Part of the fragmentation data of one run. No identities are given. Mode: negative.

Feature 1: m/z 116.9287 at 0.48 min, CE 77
Product m/z  height
40.604  2
50.311  2
67.129  2
90.010  6
99.926  35
114.162  2
116.929  100

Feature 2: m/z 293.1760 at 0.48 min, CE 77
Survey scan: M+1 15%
Product m/z  height
71.014  4
192.116  8
193.160  4
220.147  52
221.155  100
236.106  73
274.881  7
293.179  5

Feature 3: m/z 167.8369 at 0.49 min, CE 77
Product m/z  height
43.221  4
126.549  5
132.868  100
167.837  8

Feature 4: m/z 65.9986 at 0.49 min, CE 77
Product m/z  height
40.535  6
43.099  7
62.200  7
65.999  100

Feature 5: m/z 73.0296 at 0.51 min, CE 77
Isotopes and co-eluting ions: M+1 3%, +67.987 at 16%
Product m/z  height
73.030  100

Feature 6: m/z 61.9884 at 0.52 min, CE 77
Product m/z  height
45.994  6
61.988  100

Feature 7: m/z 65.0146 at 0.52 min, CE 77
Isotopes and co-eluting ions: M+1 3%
Product m/z  height
64.007  3
65.015  100

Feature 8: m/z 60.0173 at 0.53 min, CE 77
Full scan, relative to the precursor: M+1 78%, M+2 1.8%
Product m/z  height
59.985  3
60.017  100

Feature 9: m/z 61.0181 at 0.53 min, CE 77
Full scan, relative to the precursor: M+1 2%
Product m/z  height
60.993  2
61.018  100

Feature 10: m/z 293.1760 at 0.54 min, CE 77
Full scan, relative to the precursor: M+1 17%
Product m/z  height
71.014  5
192.116  7
220.147  49
221.155  100
236.075  3
236.105  60
274.881  6
293.180  4

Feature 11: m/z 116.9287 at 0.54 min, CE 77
Product m/z  height
41.514  2
43.496  2
43.726  2
44.388  2
77.562  2
99.926  34
109.371  2
116.929  100

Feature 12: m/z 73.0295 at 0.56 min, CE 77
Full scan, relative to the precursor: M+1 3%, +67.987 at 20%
Product m/z  height
73.030  100

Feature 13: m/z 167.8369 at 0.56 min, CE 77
Product m/z  height
65.937  6
70.110  6
132.868  100
156.677  7
162.355  6
167.836  8

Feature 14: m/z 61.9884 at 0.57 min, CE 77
Product m/z  height
45.994  7
61.988  100

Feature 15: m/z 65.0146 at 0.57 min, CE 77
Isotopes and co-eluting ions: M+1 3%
Product m/z  height
64.007  3
65.015  100

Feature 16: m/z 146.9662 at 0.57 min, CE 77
Product m/z  height
41.015  9
42.038  4
45.994  5
46.898  4
61.988  100
89.058  4
105.046  7
120.057  5

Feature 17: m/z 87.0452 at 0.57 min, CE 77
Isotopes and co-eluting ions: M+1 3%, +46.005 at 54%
Product m/z  height
50.322  13
87.045  100

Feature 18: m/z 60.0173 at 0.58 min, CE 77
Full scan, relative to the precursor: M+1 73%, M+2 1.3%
Product m/z  height
59.985  2
60.017  100

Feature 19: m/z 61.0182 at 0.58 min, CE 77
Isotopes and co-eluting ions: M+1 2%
Product m/z  height
60.993  1
61.018  100

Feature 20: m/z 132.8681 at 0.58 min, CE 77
Product m/z  height
41.015  18
50.004  5
59.904  6
65.015  33
103.127  5
106.041  20
132.868  100

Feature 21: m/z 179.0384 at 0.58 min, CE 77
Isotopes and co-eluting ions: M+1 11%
Product m/z  height
46.040  78
48.694  77
78.437  77
89.732  81
113.138  91
140.494  100
152.194  90

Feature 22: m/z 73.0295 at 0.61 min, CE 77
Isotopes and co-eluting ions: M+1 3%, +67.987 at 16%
Product m/z  height
73.030  100

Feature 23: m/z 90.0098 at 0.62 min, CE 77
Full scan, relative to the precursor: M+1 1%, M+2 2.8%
Product m/z  height
46.452  9
90.010  100

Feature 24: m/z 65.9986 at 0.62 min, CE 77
Product m/z  height
41.167  8
41.582  6
43.553  7
62.346  8
65.999  100

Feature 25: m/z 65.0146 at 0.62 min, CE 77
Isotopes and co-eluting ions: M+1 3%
Product m/z  height
64.007  3
65.015  100

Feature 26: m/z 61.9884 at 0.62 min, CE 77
Product m/z  height
45.994  8
61.988  100

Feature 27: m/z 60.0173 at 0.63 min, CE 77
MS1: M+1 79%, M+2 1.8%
Product m/z  height
59.985  2
60.017  100

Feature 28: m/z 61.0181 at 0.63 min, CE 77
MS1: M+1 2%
Product m/z  height
54.919  1
61.018  100

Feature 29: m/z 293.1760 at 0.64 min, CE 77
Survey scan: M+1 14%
Product m/z  height
71.014  6
96.961  4
192.116  8
193.161  3
220.147  52
221.155  100
236.106  57
274.882  4
293.179  5

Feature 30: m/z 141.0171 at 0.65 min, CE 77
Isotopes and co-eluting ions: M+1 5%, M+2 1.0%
Product m/z  height
59.014  100

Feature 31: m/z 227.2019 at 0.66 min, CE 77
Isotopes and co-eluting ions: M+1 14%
Product m/z  height
227.202  100

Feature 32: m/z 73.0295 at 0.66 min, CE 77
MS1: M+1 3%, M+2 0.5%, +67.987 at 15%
Product m/z  height
73.030  100

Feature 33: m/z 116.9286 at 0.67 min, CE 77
Product m/z  height
51.071  3
90.010  8
99.926  39
116.928  100

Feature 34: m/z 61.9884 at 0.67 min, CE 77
Product m/z  height
45.994  6
61.988  100

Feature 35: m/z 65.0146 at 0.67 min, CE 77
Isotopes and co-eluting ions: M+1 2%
Product m/z  height
64.007  4
65.015  100

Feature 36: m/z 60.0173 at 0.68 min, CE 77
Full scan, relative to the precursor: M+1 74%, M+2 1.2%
Product m/z  height
59.985  2
60.017  100

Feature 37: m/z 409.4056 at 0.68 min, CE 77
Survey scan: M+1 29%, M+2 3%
Product m/z  height
79.958  1
409.406  100

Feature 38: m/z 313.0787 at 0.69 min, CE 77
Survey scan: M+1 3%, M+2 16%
Product m/z  height
59.967  23
74.991  46
91.022  100
93.002  6

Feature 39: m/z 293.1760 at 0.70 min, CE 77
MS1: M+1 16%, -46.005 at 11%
Product m/z  height
71.014  6
79.958  4
96.960  17
192.116  7
193.160  4
220.147  50
221.155  100
236.106  58
293.180  13

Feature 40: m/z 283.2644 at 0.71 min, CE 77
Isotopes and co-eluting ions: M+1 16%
Product m/z  height
283.180  1
283.264  100
283.329  1
283.344  1

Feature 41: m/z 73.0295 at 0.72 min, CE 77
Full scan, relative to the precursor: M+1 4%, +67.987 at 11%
Product m/z  height
62.051  1
73.030  100

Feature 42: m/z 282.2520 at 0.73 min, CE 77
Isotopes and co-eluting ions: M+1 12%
Product m/z  height
282.170  1
282.252  100
282.316  1
282.335  1

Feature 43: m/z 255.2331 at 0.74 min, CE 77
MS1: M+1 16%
Product m/z  height
255.161  1
255.233  100
255.289  1

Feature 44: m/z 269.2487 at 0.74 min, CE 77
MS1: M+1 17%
Product m/z  height
269.249  100
269.311  1
269.324  1

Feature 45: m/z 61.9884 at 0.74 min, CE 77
Product m/z  height
45.994  8
61.988  100

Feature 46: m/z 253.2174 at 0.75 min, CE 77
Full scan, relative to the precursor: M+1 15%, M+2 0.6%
Product m/z  height
253.146  1
253.217  100
253.273  1

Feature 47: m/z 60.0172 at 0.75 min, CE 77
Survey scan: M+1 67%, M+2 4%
Product m/z  height
59.985  1
60.017  100

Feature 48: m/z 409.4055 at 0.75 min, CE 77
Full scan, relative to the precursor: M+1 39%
Product m/z  height
79.958  3
96.960  4
155.923  1
192.190  1
334.875  1
373.233  1
409.406  100

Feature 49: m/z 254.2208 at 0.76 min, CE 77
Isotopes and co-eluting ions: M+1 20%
Product m/z  height
254.150  1
254.221  100

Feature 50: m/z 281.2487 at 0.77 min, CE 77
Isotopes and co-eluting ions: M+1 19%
Product m/z  height
281.167  1
281.249  100
281.330  1

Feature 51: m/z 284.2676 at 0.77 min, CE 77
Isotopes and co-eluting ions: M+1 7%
Product m/z  height
284.186  1
284.199  1
284.268  100
284.333  1
284.351  1

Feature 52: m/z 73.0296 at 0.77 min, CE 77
Product m/z  height
73.030  100

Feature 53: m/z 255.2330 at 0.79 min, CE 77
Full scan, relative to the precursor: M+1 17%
Product m/z  height
255.233  100
255.303  1

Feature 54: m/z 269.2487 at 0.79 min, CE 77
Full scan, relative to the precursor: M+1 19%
Product m/z  height
269.149  1
269.176  1
269.220  3
269.249  100

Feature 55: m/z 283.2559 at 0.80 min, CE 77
Product m/z  height
283.185  1
283.264  100
283.329  1

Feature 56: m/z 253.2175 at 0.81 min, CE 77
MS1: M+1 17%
Product m/z  height
253.147  1
253.217  100

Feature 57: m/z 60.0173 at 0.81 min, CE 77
Product m/z  height
59.985  2
60.017  100

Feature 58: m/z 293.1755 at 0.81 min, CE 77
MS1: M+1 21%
Product m/z  height
71.014  6
79.957  19
81.953  8
95.952  3
96.960  46
192.116  7
193.160  3
220.147  54
221.155  100
236.106  58
293.176  38

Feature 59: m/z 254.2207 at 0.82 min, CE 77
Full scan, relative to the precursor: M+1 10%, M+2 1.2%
Product m/z  height
254.221  100

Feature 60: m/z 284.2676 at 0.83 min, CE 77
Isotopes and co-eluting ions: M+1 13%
Product m/z  height
284.113  1
284.188  1
284.199  1
284.268  100

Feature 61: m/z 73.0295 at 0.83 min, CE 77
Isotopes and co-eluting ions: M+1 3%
Product m/z  height
73.030  100

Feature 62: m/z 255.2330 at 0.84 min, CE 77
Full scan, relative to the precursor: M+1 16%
Product m/z  height
255.207  3
255.233  100
255.303  1

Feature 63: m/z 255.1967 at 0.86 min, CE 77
Product m/z  height
255.204  3
255.233  100
255.302  1

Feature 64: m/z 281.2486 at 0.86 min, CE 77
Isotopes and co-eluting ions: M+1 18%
Product m/z  height
281.184  1
281.249  100

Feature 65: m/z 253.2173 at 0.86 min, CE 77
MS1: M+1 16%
Product m/z  height
209.155  3
253.218  100

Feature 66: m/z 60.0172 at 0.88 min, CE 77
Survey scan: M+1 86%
Product m/z  height
60.017  100

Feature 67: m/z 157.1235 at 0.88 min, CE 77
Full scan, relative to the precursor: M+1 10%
Product m/z  height
59.014  1
157.124  100

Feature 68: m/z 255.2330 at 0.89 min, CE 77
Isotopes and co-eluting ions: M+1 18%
Product m/z  height
237.221  1
255.233  100

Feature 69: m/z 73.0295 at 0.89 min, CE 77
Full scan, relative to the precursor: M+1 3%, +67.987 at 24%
Product m/z  height
73.030  100

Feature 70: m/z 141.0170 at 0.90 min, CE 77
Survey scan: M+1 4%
Product m/z  height
59.014  100

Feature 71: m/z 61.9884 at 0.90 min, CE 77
Product m/z  height
45.994  7
61.988  100

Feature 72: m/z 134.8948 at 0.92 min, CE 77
Product m/z  height
54.059  1
65.967  1
85.878  1
99.926  13
134.895  100

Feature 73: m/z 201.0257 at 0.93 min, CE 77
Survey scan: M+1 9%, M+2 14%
Product m/z  height
52.224  4
59.014  100
65.484  4
78.642  5
97.988  4
172.720  5

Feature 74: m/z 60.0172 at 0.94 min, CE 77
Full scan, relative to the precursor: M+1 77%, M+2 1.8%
Product m/z  height
60.017  100

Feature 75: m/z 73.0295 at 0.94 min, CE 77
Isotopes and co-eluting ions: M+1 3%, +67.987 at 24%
Product m/z  height
73.030  100

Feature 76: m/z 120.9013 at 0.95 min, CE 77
Product m/z  height
40.666  78
47.428  97
50.687  76
53.140  91
71.314  100
72.184  77
92.027  92

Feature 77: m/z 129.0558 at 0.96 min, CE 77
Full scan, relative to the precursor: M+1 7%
Product m/z  height
75.536  44
129.056  100

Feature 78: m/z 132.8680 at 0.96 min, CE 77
Product m/z  height
71.014  8
115.004  6
132.868  100

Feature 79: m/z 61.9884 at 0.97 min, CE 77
Product m/z  height
45.994  8
61.988  100

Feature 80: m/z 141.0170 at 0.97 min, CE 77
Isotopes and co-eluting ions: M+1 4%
Product m/z  height
59.014  100

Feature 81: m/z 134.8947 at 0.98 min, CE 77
Product m/z  height
57.890  1
58.978  1
99.926  14
134.895  100

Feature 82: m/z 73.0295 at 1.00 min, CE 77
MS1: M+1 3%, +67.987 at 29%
Product m/z  height
73.030  100

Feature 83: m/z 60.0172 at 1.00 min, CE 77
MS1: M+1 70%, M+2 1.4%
Product m/z  height
60.017  100

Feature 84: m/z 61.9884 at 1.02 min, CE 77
Product m/z  height
45.994  7
61.988  100

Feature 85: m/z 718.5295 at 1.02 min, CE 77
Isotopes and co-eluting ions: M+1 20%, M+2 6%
Product m/z  height
78.959  53
140.012  11
152.996  6
196.039  4
253.217  51
254.221  9
255.233  62
256.236  36
257.241  16
281.249  86
282.213  6
282.252  100
283.256  59

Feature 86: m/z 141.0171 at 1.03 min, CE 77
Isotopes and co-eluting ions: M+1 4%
Product m/z  height
59.014  100

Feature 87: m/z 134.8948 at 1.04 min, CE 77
Product m/z  height
89.920  1
99.926  15
118.901  1
134.895  100

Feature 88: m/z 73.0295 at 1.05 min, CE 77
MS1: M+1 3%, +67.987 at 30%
Product m/z  height
73.030  100

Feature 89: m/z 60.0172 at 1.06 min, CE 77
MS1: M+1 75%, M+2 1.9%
Product m/z  height
60.017  100

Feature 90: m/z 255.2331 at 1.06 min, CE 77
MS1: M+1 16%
Product m/z  height
71.622  1
255.233  100

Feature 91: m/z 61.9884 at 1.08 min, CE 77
Product m/z  height
45.994  8
61.988  100

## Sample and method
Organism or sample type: Escherichia coli
Mass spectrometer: Thermo Orbitrap Exploris 240
Strain: clinical isolate
Dose: 4x MIC
Material: bacterial cell pellet
Time: 4 h
Study: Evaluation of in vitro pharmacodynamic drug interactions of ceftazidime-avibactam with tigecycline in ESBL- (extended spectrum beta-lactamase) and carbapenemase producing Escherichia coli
